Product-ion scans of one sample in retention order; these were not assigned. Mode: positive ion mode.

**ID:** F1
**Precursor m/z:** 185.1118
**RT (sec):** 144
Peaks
75.034 | 447 / 84.960 | 564 / 112.954 | 306 / 115.962 | 482 / 116.954 | 223
116.971 | 282 / 117.932 | 212 / 118.942 | 353 / 126.952 | 353 / 126.965 | 270
127.977 | 212 / 132.953 | 200 / 132.967 | 341 / 133.950 | 376 / 140.994 | 212
141.957 | 447 / 142.927 | 212 / 142.954 | 306 / 143.961 | 670 / 145.090 | 200
145.930 | 247 / 145.985 | 364 / 150.955 | 247 / 159.967 | 647 / 160.968 | 952
161.945 | 588 / 161.969 | 999 / 163.945 | 694 / 164.939 | 259 / 169.964 | 223
180.965 | 235 / 181.983 | 364 / 183.071 | 282

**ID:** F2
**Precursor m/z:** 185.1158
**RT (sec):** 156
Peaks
89.941 | 69 / 90.950 | 107 / 98.984 | 66 / 100.945 | 58 / 105.934 | 56
114.953 | 71 / 116.971 | 48 / 125.985 | 66 / 127.092 | 61 / 128.954 | 117
131.978 | 61 / 140.987 | 43 / 141.951 | 76 / 142.959 | 153 / 142.991 | 48
143.958 | 249 / 145.107 | 51 / 150.916 | 48 / 153.957 | 71 / 157.969 | 51
160.967 | 58 / 161.958 | 53 / 163.120 | 153 / 163.949 | 58 / 164.113 | 46
166.956 | 74 / 166.985 | 43 / 172.926 | 48 / 174.951 | 43 / 175.080 | 74
179.967 | 61 / 185.116 | 999

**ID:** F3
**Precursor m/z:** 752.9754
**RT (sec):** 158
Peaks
129.055 | 178 / 165.957 | 98 / 252.924 | 95 / 263.026 | 98 / 266.901 | 68
288.927 | 125 / 394.982 | 77 / 395.968 | 77 / 396.694 | 83 / 435.970 | 68
459.977 | 89 / 517.991 | 74 / 540.001 | 175 / 582.020 | 98 / 602.030 | 140
622.020 | 137 / 623.037 | 89 / 629.033 | 98 / 633.901 | 83 / 641.503 | 86
644.012 | 119 / 692.924 | 104 / 693.944 | 71 / 696.706 | 71 / 709.930 | 223
711.911 | 339 / 713.938 | 86 / 727.947 | 98 / 729.931 | 999 / 730.887 | 146
730.944 | 149 / 731.931 | 461 / 732.932 | 89 / 737.589 | 101 / 747.957 | 199
749.953 | 71

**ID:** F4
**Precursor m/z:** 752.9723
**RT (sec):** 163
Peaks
129.050 | 311 / 135.002 | 75 / 247.932 | 204 / 261.957 | 75 / 269.938 | 94
366.926 | 107 / 376.968 | 133 / 379.809 | 88 / 381.211 | 84 / 393.477 | 101
418.902 | 78 / 431.775 | 101 / 433.975 | 78 / 455.982 | 114 / 476.848 | 120
479.977 | 130 / 540.005 | 201 / 562.007 | 130 / 582.018 | 126 / 583.031 | 81
592.749 | 78 / 602.019 | 195 / 622.031 | 130 / 645.926 | 88 / 688.376 | 88
689.920 | 230 / 691.901 | 182 / 706.001 | 81 / 709.926 | 191 / 711.936 | 188
727.940 | 78 / 729.929 | 999 / 730.940 | 169 / 731.909 | 217 / 732.934 | 133
747.951 | 91

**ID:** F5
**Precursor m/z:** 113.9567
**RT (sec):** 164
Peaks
90.948 | 999 / 100.944 | 186 / 108.961 | 35

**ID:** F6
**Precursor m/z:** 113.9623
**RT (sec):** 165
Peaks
90.947 | 460 / 100.943 | 255 / 102.010 | 33 / 108.958 | 46 / 113.964 | 999

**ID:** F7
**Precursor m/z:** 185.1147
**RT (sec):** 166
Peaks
84.938 | 49 / 89.938 | 45 / 96.938 | 55 / 97.995 | 45 / 100.937 | 39
100.992 | 49 / 106.948 | 51 / 111.967 | 60 / 113.964 | 99 / 114.955 | 72
114.972 | 78 / 115.965 | 125 / 115.998 | 64 / 117.976 | 43 / 125.968 | 37
128.974 | 115 / 141.958 | 86 / 142.962 | 152 / 143.960 | 80 / 145.925 | 92
145.956 | 97 / 148.965 | 68 / 150.960 | 45 / 159.970 | 51 / 160.965 | 80
161.968 | 62 / 162.967 | 45 / 163.119 | 152 / 163.973 | 64 / 164.116 | 35
164.961 | 49 / 172.943 | 45 / 179.982 | 58 / 181.126 | 58 / 181.948 | 39
185.115 | 999

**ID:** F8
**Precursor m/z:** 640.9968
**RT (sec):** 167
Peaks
125.992 | 33 / 153.092 | 35 / 210.919 | 35 / 228.923 | 64 / 246.898 | 48
248.922 | 42 / 253.108 | 33 / 266.994 | 40 / 312.927 | 31 / 351.957 | 31
393.958 | 46 / 403.370 | 37 / 416.956 | 31 / 418.966 | 39 / 419.959 | 31
441.948 | 70 / 476.192 | 44 / 518.003 | 94 / 520.015 | 63 / 522.997 | 39
538.924 | 33 / 539.901 | 39 / 542.000 | 85 / 552.768 | 53 / 553.446 | 37
577.926 | 35 / 579.948 | 33 / 596.036 | 37 / 602.018 | 235 / 603.017 | 77
604.509 | 42 / 606.175 | 33 / 620.213 | 39 / 622.922 | 42 / 630.985 | 44
641.003 | 999

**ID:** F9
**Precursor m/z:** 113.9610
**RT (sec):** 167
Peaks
85.945 | 23 / 89.013 | 32 / 89.933 | 29 / 90.948 | 471 / 96.083 | 32
100.942 | 176 / 103.940 | 42 / 108.965 | 87 / 113.964 | 999

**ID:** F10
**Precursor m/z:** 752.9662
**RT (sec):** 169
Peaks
123.996 | 108 / 129.050 | 206 / 136.067 | 81 / 229.920 | 81 / 246.971 | 108
283.960 | 81 / 331.950 | 149 / 360.717 | 111 / 375.961 | 223 / 390.885 | 132
393.912 | 84 / 415.940 | 81 / 415.972 | 78 / 436.002 | 78 / 463.002 | 91
477.981 | 81 / 482.023 | 88 / 493.145 | 74 / 500.002 | 135 / 504.722 | 111
517.890 | 101 / 519.998 | 135 / 540.011 | 155 / 582.020 | 216 / 602.037 | 199
622.017 | 159 / 623.040 | 159 / 689.918 | 101 / 691.906 | 74 / 709.926 | 108
711.938 | 361 / 727.939 | 132 / 729.939 | 999 / 730.935 | 152 / 731.938 | 257
747.931 | 152

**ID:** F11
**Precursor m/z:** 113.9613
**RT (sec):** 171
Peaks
90.001 | 20 / 90.947 | 427 / 100.943 | 245 / 108.959 | 59 / 113.963 | 999

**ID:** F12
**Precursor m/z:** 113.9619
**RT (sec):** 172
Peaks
89.932 | 29 / 90.947 | 464 / 92.953 | 23 / 100.943 | 334 / 102.890 | 30
108.955 | 70 / 112.078 | 23 / 113.964 | 999
